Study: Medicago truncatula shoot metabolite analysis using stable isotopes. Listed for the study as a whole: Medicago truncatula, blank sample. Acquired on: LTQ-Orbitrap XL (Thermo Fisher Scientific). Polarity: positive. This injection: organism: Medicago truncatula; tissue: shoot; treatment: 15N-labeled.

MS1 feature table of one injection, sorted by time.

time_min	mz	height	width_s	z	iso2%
23.87	105.018	1.9e5	8	-	-
23.87	457.139	1.8e5	10	-	-
23.87	854.403	1.6e5	6	-	-
23.87	961.227	1.6e5	10	1	-
23.87	365.160	1.5e5	8	-	-
23.91	455.153	5.6e5	12	1	11
23.91	559.143	5.0e5	10	1	-
23.91	288.058	2.2e5	10	-	-
23.91	355.118	2.0e5	10	-	-
23.91	731.271	1.6e5	10	1	-
23.91	236.063	1.6e5	8	-	-
23.91	478.229	1.5e5	12	-	-
23.91	431.156	1.4e5	14	-	-
23.91	607.334	1.4e5	10	1	-
23.94	388.161	4.3e5	8	1	-
23.94	501.140	4.0e5	10	1	-
23.94	313.108	3.6e5	10	-	-
23.94	393.116	1.9e5	10	-	-
23.94	545.205	1.6e5	8	-	-
23.94	483.130	1.3e5	8	-	-
23.94	331.118	1.2e5	10	-	-
23.94	519.151	1.2e5	10	-	-
23.97	827.252	1.9e5	7	1	-
23.97	323.207	1.7e5	7	-	-
23.97	1137.571	1.7e5	9	1	-
23.97	291.104	1.5e5	9	-	-
24.00	563.190	7.4e5	9	1	-
24.00	185.539	6.4e5	11	2	-
24.00	308.125	5.5e5	9	1	18
24.00	404.156	4.8e5	9	1	-
24.00	581.189	4.2e5	7	-	-
24.00	273.087	3.9e5	9	1	20
24.00	336.156	3.7e5	7	1	22
24.00	310.071	2.2e5	7	2	-
24.00	603.171	2.0e5	9	-	-
24.00	314.077	1.9e5	11	-	-
24.00	245.092	1.9e5	11	-	-
24.00	583.183	1.6e5	7	-	-
24.00	309.122	1.4e5	7	-	-
24.00	409.111	1.3e5	9	-	-
